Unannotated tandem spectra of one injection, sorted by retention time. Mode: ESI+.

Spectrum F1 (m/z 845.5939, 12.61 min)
567.2970:999 845.5941:510 566.2891:215 421.2388:182 494.2677:112 493.2600:98 479.2443:84 449.2703:46

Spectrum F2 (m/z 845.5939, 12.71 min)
567.2970:999 845.5941:529 566.2891:214 421.2388:176 494.2678:108 493.2599:88 479.2444:80 449.2709:43

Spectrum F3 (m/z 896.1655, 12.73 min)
91.0579:999 418.9955:854 167.0555:786 149.0449:612 344.9764:508 415.0366:418 239.0949:387 299.0618:350 359.0287:230 534.9698:227 489.0558:205 221.0846:195 225.0431:191 400.9840:160 475.0041:160 460.9522:110 114.0736:106 285.0097:91 355.0699:84 223.0632:75 608.9881:71 402.9655:66 357.0497:63 552.9791:56 668.9535:49 623.0397:45 493.0152:43 594.9376:42 93.0371:41

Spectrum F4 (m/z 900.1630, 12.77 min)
622.2679:999 91.0581:693 502.2647:686 563.2524:674 490.2217:518 578.2756:505 167.0556:476 420.9928:423 491.2321:307 149.0450:293 546.2529:292 472.2608:256 590.2379:230 562.2449:210 577.2653:198 651.6473:189 462.2301:184 169.0527:181 239.0960:181 503.2469:175 421.9940:168 445.2262:166 504.2381:158 419.9936:156 476.2065:156 346.9740:152 460.2321:142 491.0540:134 422.9941:133 547.2359:130 519.2434:123 446.2388:117 299.0634:116 293.2111:111 531.2396:110 301.0609:107

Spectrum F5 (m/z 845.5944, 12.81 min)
567.2969:999 845.5939:619 566.2889:207 421.2389:174 494.2679:108 493.2598:96 479.2445:87 449.2699:44

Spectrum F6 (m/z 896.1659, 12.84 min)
91.0580:999 418.9956:914 167.0556:795 149.0450:677 299.0623:427 239.0952:420 344.9770:377 415.0370:316 534.9706:240 400.9851:219 225.0428:218 221.0838:180 460.9513:167 359.0282:158 489.0548:152 475.0059:135 114.0738:126 355.0709:105 552.9807:97 402.9661:95 223.0638:91 285.0104:86 668.9547:77 478.9626:73 623.0391:73 227.0230:72 594.9368:64 648.6237:64 493.0158:56 268.9780:53 281.0515:50 608.9874:43 549.0203:42 541.2469:41 283.0298:41 357.0475:40

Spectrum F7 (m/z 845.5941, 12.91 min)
567.2968:999 845.5938:550 566.2890:213 421.2386:184 494.2675:115 493.2598:96 479.2439:86 449.2699:44

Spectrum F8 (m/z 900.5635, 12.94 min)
622.2677:999 502.2661:862 490.2258:745 563.2532:615 578.2766:555 546.2532:371 472.2578:336 503.2449:332 491.2320:297 900.5592:276 562.2474:270 476.2096:252 590.2398:252 577.2681:232 91.0578:220 460.2238:211 537.2491:200 445.2273:190 605.2593:183 519.2429:182 446.2333:156 487.2311:154 504.2397:141 528.2356:138 621.2574:131 500.2450:128 547.2313:128 462.2290:125 591.2610:122 444.2188:122 167.0560:119 604.2551:114 293.2122:108 824.5367:104 486.2284:101 518.2513:99

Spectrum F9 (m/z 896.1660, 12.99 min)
167.0555:999 91.0580:947 418.9959:684 149.0449:642 239.0952:486 299.0620:398 534.9707:307 344.9761:296 225.0432:230 221.0844:213 489.0544:212 400.9853:181 415.0380:165 541.2452:158 552.9810:147 460.9513:145 114.0739:125 285.0085:118 540.2468:115 668.9498:101 648.6229:98 478.9646:94 197.0812:87 402.9649:84 359.0320:76 623.0358:76 475.0066:73 355.0708:70 493.0069:67 594.9353:66 81.0705:62 610.0491:62 93.0371:58 549.0215:55 596.2981:54 475.0797:53

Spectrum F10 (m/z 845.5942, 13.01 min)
567.2970:999 845.5939:545 566.2891:208 421.2388:174 494.2679:108 493.2601:100 479.2444:83 449.2698:43

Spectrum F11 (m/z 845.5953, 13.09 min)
567.2971:999 845.5945:596 566.2892:195 421.2389:176 494.2658:121 493.2596:109 479.2443:83 449.2715:49

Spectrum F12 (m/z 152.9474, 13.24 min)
111.9687:999 89.0025:492 129.9792:276 88.9530:225 117.9598:174 98.0075:162 112.0183:138 130.0168:114 102.0225:112 101.0110:86 100.0139:80 135.9701:80 88.0046:79 140.9756:53 107.0858:53 111.0807:48 115.9646:42

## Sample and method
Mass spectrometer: Q Exactive
Run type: blank
Data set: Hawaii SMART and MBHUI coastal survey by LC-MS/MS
